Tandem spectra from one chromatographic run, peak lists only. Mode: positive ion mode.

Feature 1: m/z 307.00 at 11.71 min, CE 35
strong (>30%): 265.89
medium (5-30%): 261.06 283.41

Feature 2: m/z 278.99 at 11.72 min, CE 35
strong (>30%): 238.02
medium (5-30%): 149.01 193.11 205.06 221.01 235.04 237.41 255.52 260.84 263.01

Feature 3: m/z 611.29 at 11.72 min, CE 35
strong (>30%): 397.24 398.23 448.15 449.19 578.21
medium (5-30%): 195.15 366.18 399.27 437.17 450.30

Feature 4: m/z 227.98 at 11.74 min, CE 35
strong (>30%): 187.06
medium (5-30%): 88.06 191.31 199.99 205.01 209.15 210.07
weak (<5%): 116.17 184.05 219.89

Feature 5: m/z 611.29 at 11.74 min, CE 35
strong (>30%): 397.26 398.31 448.17 449.18 578.18
medium (5-30%): 195.14 369.22 399.27 437.07 450.24

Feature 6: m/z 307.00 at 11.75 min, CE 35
strong (>30%): 265.96
weak (<5%): 261.06 283.78

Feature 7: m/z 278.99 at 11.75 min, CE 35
strong (>30%): 204.83 238.01
medium (5-30%): 148.97 193.12 235.07 237.40 253.02 255.64 260.89 263.04

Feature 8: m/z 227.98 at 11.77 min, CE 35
strong (>30%): 186.99
medium (5-30%): 88.20 102.04 199.72 210.16
weak (<5%): 195.55

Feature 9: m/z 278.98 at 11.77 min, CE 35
strong (>30%): 235.00 237.82 262.98
medium (5-30%): 149.03 193.08 204.88 221.09 233.12 255.80 260.95

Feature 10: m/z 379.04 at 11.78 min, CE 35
strong (>30%): 309.93 310.95

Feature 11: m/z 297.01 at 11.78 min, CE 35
strong (>30%): 281.07
medium (5-30%): 250.45 251.21 255.91 278.48 279.19 287.86

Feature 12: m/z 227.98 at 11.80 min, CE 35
strong (>30%): 187.02
medium (5-30%): 88.17 102.20 166.11 191.12 195.23 204.94 210.12 211.16 212.01

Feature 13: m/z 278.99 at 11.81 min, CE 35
strong (>30%): 204.85 237.85
medium (5-30%): 149.05 193.00 221.09 233.16 234.95 255.61 260.90 262.97

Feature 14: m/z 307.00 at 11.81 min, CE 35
strong (>30%): 265.92
medium (5-30%): 283.53

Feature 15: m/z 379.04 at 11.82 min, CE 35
strong (>30%): 310.01 310.97

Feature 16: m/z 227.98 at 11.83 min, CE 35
strong (>30%): 187.04
medium (5-30%): 102.06 183.88 200.11 204.79 209.28 210.16
weak (<5%): 116.01 165.19

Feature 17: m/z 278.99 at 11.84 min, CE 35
strong (>30%): 237.95
medium (5-30%): 193.11 204.43 205.06 221.04 232.91 235.09 261.04 262.95
weak (<5%): 255.28

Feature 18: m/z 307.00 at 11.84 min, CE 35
strong (>30%): 265.90
medium (5-30%): 261.07 283.66

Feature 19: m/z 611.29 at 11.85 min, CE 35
strong (>30%): 397.27 398.24 448.19 449.21
medium (5-30%): 195.10 366.22 399.21 437.21 450.27 578.31

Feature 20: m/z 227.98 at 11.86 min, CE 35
strong (>30%): 186.91
medium (5-30%): 102.25 135.19 183.99 204.89 209.27 210.10
weak (<5%): 130.15 218.55

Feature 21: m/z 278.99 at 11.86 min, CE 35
strong (>30%): 204.90 237.91
medium (5-30%): 149.09 192.99 221.04 233.02 235.00 255.78 260.83 262.93

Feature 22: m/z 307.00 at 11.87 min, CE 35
strong (>30%): 265.82
medium (5-30%): 261.06 283.57 288.90

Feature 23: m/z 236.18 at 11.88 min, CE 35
strong (>30%): 86.11 166.12
medium (5-30%): 87.10 151.10

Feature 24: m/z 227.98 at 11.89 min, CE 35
strong (>30%): 186.95
medium (5-30%): 88.14 183.90 200.31 204.73 209.41 210.49
weak (<5%): 191.38

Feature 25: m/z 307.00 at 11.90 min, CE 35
strong (>30%): 265.94
medium (5-30%): 261.08
weak (<5%): 283.75 289.16

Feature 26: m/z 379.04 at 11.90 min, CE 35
strong (>30%): 310.03 311.02

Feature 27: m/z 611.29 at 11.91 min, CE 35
strong (>30%): 397.27 398.24 448.17 449.19
medium (5-30%): 195.13 366.18 399.28 437.17 450.31 578.30

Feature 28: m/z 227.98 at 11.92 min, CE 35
strong (>30%): 186.97
medium (5-30%): 204.67 210.16
weak (<5%): 88.25 130.28 199.81 207.17 209.27 211.27

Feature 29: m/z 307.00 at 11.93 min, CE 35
strong (>30%): 265.84
medium (5-30%): 261.10 283.38
weak (<5%): 289.02

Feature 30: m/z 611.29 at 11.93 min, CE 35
strong (>30%): 397.21 398.24 448.26 449.19 578.26
medium (5-30%): 195.13 366.22 399.21 437.15 450.27

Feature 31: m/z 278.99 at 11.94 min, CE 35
strong (>30%): 204.88 234.92 238.00 262.97
medium (5-30%): 149.08 193.03 221.07 233.02 237.39 260.94

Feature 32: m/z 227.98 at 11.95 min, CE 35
strong (>30%): 187.01
weak (<5%): 210.20

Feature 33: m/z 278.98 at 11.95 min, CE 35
strong (>30%): 205.05 237.89 263.00
medium (5-30%): 149.04 193.10 207.13 221.07 234.98 255.76 260.95

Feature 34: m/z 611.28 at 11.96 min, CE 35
strong (>30%): 397.19 398.22 448.27 449.24 578.27
medium (5-30%): 195.08 369.15 399.20 437.21 450.19

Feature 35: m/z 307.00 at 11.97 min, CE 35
strong (>30%): 265.98
medium (5-30%): 261.09 265.36 283.75

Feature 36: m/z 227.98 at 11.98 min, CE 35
strong (>30%): 187.01
medium (5-30%): 88.00 102.06 116.13 191.31 210.09 211.56
weak (<5%): 200.02

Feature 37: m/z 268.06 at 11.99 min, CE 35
strong (>30%): 227.01 240.04 250.02 252.03 253.03
medium (5-30%): 204.21 222.26 244.94 249.31 250.97

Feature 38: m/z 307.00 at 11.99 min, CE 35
strong (>30%): 265.84
medium (5-30%): 261.04 283.68
weak (<5%): 276.02

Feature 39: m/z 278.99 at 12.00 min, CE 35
strong (>30%): 237.86
medium (5-30%): 149.10 193.10 204.86 221.05 233.02 234.96 255.80 261.00 263.04

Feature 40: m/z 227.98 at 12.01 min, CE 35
strong (>30%): 186.89
medium (5-30%): 116.37 208.96 210.02
weak (<5%): 88.12 121.21 204.95

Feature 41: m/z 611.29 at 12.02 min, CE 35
strong (>30%): 397.30 398.26 448.26 449.25
medium (5-30%): 195.06 366.23 399.26 437.27 450.32 578.29

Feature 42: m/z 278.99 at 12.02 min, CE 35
strong (>30%): 204.91 237.90
medium (5-30%): 149.00 193.06 220.88 234.99 237.29 255.82 260.84 263.02

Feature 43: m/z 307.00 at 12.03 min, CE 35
strong (>30%): 265.89
medium (5-30%): 283.73
weak (<5%): 261.03

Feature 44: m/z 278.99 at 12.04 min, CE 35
strong (>30%): 237.81
medium (5-30%): 149.03 193.07 204.85 221.16 233.02 235.08 255.58 260.85 262.96

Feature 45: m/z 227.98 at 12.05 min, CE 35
strong (>30%): 186.99
medium (5-30%): 102.22 109.13 116.18 200.01 204.83 210.01 211.09
weak (<5%): 130.23 165.23

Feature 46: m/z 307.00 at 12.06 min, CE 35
strong (>30%): 265.93
medium (5-30%): 283.41
weak (<5%): 288.93

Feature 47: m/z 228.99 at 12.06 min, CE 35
strong (>30%): 188.07 211.08
medium (5-30%): 88.14 102.10 147.02 201.10 210.15 213.06 213.91 214.87

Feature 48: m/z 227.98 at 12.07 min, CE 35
strong (>30%): 187.01
medium (5-30%): 116.10 138.78 182.11 184.09 191.06 200.11 204.79 210.13 211.07

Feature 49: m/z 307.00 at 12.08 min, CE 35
strong (>30%): 265.98
medium (5-30%): 261.14 283.55

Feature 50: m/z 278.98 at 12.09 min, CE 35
strong (>30%): 204.93 237.83
medium (5-30%): 149.00 193.06 207.12 235.14 253.08 255.39 260.90 263.04

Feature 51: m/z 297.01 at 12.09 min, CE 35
strong (>30%): 281.04
medium (5-30%): 222.99 250.49 251.24 256.08 278.95 287.46 288.26
weak (<5%): 255.43 273.93

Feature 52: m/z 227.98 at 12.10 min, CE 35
strong (>30%): 186.97
medium (5-30%): 204.96 209.27 210.16 212.08
weak (<5%): 88.00 157.12 199.95

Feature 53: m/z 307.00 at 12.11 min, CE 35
strong (>30%): 265.86
medium (5-30%): 261.06 283.54

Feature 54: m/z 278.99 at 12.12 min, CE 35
strong (>30%): 205.03 237.85
medium (5-30%): 149.06 193.07 204.36 221.11 235.03 255.57 260.84 263.03

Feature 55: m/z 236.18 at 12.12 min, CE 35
strong (>30%): 86.16 166.10
medium (5-30%): 87.18 151.06

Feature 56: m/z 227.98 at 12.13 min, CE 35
strong (>30%): 187.04
medium (5-30%): 88.16 102.21 116.33 133.03 172.25 182.54 205.05 209.04 209.92

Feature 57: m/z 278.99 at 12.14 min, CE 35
strong (>30%): 204.84 237.86
medium (5-30%): 149.09 193.06 221.16 235.08 252.98 255.60 261.01 263.10

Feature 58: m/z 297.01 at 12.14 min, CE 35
strong (>30%): 281.08
medium (5-30%): 250.46 251.11 255.86 279.18 287.87
weak (<5%): 266.08

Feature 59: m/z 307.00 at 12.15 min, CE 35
strong (>30%): 265.82

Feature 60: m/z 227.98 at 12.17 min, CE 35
strong (>30%): 186.90
medium (5-30%): 88.13 102.21 116.19 166.15 181.93 205.01 209.21 210.04 211.08

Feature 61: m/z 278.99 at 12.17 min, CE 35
strong (>30%): 204.84 237.80
medium (5-30%): 149.03 193.05 221.11 233.04 235.11 255.67 261.04 262.99

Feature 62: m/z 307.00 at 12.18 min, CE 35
strong (>30%): 265.90
medium (5-30%): 261.18

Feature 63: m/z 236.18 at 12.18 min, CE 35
strong (>30%): 86.12 166.20
medium (5-30%): 87.23 151.12

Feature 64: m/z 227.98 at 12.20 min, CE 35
strong (>30%): 187.00
medium (5-30%): 88.22 182.04 184.07 191.24 209.00 210.07
weak (<5%): 116.20 130.00

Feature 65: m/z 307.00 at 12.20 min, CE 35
strong (>30%): 265.86
medium (5-30%): 261.04 283.60
weak (<5%): 275.88

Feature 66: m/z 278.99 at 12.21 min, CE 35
strong (>30%): 237.85
medium (5-30%): 149.05 193.10 205.05 221.02 232.96 234.99 255.64 260.83 262.94

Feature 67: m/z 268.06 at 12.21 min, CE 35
strong (>30%): 227.11 239.87 249.91 251.95 253.00
medium (5-30%): 204.09 223.13 245.01 251.01 259.04

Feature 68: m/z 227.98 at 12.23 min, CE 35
strong (>30%): 186.96
medium (5-30%): 88.15 102.07 184.00 200.01 204.97 210.08
weak (<5%): 182.04 209.16 212.21

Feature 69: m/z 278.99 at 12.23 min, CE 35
strong (>30%): 204.96 235.08 237.85
medium (5-30%): 149.10 193.14 220.99 233.07 255.52 260.79 262.99

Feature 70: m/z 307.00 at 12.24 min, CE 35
strong (>30%): 265.86
weak (<5%): 261.01 283.72

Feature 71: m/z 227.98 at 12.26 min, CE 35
strong (>30%): 186.92
medium (5-30%): 88.13 102.12 184.12 191.36 200.19 205.06 209.27 210.06
weak (<5%): 181.90

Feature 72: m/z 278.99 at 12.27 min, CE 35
strong (>30%): 204.95 237.85
medium (5-30%): 149.03 193.05 207.09 221.12 234.94 255.62 260.83 262.91

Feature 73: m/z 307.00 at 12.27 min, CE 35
strong (>30%): 265.92
medium (5-30%): 283.70
weak (<5%): 261.06 288.98

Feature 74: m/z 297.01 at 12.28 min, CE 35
strong (>30%): 281.11
medium (5-30%): 250.48 255.86 279.22 287.66
weak (<5%): 265.99

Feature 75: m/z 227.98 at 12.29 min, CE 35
strong (>30%): 186.95
medium (5-30%): 71.14 88.21 102.12 116.33 128.28 200.08 205.04 209.45 210.08

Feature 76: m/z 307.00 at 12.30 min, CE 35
strong (>30%): 265.88
medium (5-30%): 283.18
weak (<5%): 261.01

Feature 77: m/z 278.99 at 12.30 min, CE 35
strong (>30%): 205.03 237.99
medium (5-30%): 149.00 193.11 221.10 232.96 234.99 237.37 260.89 262.94

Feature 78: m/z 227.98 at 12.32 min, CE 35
strong (>30%): 186.94
medium (5-30%): 102.23 204.98 210.22

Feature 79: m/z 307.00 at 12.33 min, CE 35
strong (>30%): 265.90
medium (5-30%): 283.80 288.94
weak (<5%): 261.04

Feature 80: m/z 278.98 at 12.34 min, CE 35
strong (>30%): 204.91 237.84
medium (5-30%): 149.10 193.13 221.14 233.15 235.10 255.57 260.89 262.96

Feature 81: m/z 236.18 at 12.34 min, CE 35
strong (>30%): 86.17 166.12
medium (5-30%): 87.21 151.17

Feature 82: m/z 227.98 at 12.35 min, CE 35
strong (>30%): 186.88
medium (5-30%): 88.15 95.13 102.11 165.09 199.83 205.07 209.04 210.09
weak (<5%): 182.08

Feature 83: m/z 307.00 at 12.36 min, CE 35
strong (>30%): 265.83
medium (5-30%): 261.09 283.64
weak (<5%): 275.90 289.10

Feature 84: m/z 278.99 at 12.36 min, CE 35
strong (>30%): 237.85 262.98
medium (5-30%): 193.03 205.02 221.00 235.02 253.01 255.65 260.90
weak (<5%): 149.13

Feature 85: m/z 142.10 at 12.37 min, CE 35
strong (>30%): 97.96
medium (5-30%): 114.06

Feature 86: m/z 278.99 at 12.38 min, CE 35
strong (>30%): 204.95 237.81
medium (5-30%): 149.03 193.17 207.09 221.21 235.00 255.92 260.83 262.96

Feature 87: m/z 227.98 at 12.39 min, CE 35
strong (>30%): 186.85
medium (5-30%): 88.17 181.92 193.14 199.32 200.17 205.03 209.39 210.13
weak (<5%): 102.22

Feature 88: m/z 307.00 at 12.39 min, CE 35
strong (>30%): 265.85
medium (5-30%): 260.98 283.76

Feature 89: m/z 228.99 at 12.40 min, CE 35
strong (>30%): 88.21 185.16 187.08 188.02 211.22 213.10
medium (5-30%): 102.16 147.03 198.92 210.31

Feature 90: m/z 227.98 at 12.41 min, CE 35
strong (>30%): 186.95
medium (5-30%): 88.27 135.29 191.17 199.18 200.04 210.08
weak (<5%): 102.23 182.07 205.05

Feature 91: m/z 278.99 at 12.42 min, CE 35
strong (>30%): 235.09 237.74 262.96
medium (5-30%): 149.03 193.14 204.91 221.08 233.10 255.61 260.91

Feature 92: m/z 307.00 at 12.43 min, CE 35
strong (>30%): 265.93
weak (<5%): 283.13 289.17

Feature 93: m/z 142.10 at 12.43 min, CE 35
strong (>30%): 97.99
medium (5-30%): 114.00

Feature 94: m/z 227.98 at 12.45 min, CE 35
strong (>30%): 187.02
medium (5-30%): 88.18 102.18 164.97 184.25 186.38 204.63 209.30 210.19 212.31

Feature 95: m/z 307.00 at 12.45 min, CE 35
strong (>30%): 265.92
medium (5-30%): 283.19
weak (<5%): 288.97

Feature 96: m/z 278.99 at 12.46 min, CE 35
strong (>30%): 235.06 237.91 262.92
medium (5-30%): 149.08 193.04 205.08 221.03 233.03 252.96 261.09

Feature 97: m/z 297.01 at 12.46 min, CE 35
strong (>30%): 281.04
medium (5-30%): 223.17 250.41 251.16 255.88 278.92 287.82
weak (<5%): 273.85 289.20

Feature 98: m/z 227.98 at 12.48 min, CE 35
strong (>30%): 186.94
medium (5-30%): 88.15 95.00 102.16 116.28 200.00 204.85 209.35 210.03 210.93

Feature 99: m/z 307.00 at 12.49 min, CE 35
strong (>30%): 265.88
medium (5-30%): 283.69

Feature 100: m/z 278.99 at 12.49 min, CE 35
strong (>30%): 204.97 237.84
medium (5-30%): 149.11 193.11 221.07 234.98 255.64 260.48 261.08 263.00

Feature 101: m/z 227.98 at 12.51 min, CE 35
strong (>30%): 187.01
medium (5-30%): 88.27 102.22 116.18 183.82 204.69 210.14
weak (<5%): 186.10 200.10 212.12

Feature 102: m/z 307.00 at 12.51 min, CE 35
strong (>30%): 265.96
medium (5-30%): 283.40
weak (<5%): 289.05

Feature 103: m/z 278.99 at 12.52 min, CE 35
strong (>30%): 237.84
medium (5-30%): 149.09 193.09 204.95 221.00 233.04 234.95 255.67 260.94 263.06

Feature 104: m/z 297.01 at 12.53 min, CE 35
strong (>30%): 281.04
medium (5-30%): 250.46 251.15 255.85 265.96 273.87 279.05 287.70 288.70
weak (<5%): 289.42

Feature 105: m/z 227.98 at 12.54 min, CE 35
strong (>30%): 186.91
medium (5-30%): 102.11 130.10 200.06 205.01 209.88
weak (<5%): 166.25 182.05

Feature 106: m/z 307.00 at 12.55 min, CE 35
strong (>30%): 265.84

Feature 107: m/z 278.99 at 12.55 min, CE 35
strong (>30%): 204.86 237.87
medium (5-30%): 149.17 193.05 221.10 233.06 235.03 255.59 260.87 262.93

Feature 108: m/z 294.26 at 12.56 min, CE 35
strong (>30%): 249.00
medium (5-30%): 252.74 279.07

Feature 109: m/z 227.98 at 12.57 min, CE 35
strong (>30%): 187.01
medium (5-30%): 166.05 205.04 210.03
weak (<5%): 102.26

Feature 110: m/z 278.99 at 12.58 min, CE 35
strong (>30%): 237.90 262.97
medium (5-30%): 149.12 193.02 204.85 221.09 232.96 234.98 252.88 261.14

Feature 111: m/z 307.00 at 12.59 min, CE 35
strong (>30%): 265.89
weak (<5%): 283.85

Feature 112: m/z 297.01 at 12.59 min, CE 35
strong (>30%): 281.04
medium (5-30%): 250.44 251.11 256.05 279.13 287.88
weak (<5%): 223.07 265.99 278.42 288.90

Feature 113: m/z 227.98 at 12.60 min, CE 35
strong (>30%): 186.96
medium (5-30%): 204.96 209.18 210.12
weak (<5%): 88.05

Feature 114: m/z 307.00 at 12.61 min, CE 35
strong (>30%): 265.90
medium (5-30%): 261.03 283.64

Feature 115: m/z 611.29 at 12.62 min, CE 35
strong (>30%): 397.28 398.28 448.24 449.23 578.21
medium (5-30%): 195.13 399.27 437.17 450.20 579.28

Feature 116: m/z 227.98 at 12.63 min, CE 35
strong (>30%): 186.91
medium (5-30%): 88.18 102.08 184.00 199.30 200.06 204.94 206.94 209.15 210.08

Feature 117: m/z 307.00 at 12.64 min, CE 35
strong (>30%): 265.83
medium (5-30%): 283.37
weak (<5%): 261.10

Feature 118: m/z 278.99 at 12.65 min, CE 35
strong (>30%): 237.82 262.89
medium (5-30%): 149.03 193.04 205.06 221.09 233.02 235.06 255.57 261.05

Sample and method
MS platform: LTQ-FT (Thermo Fisher Scientific)
This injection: a blank or control run
Data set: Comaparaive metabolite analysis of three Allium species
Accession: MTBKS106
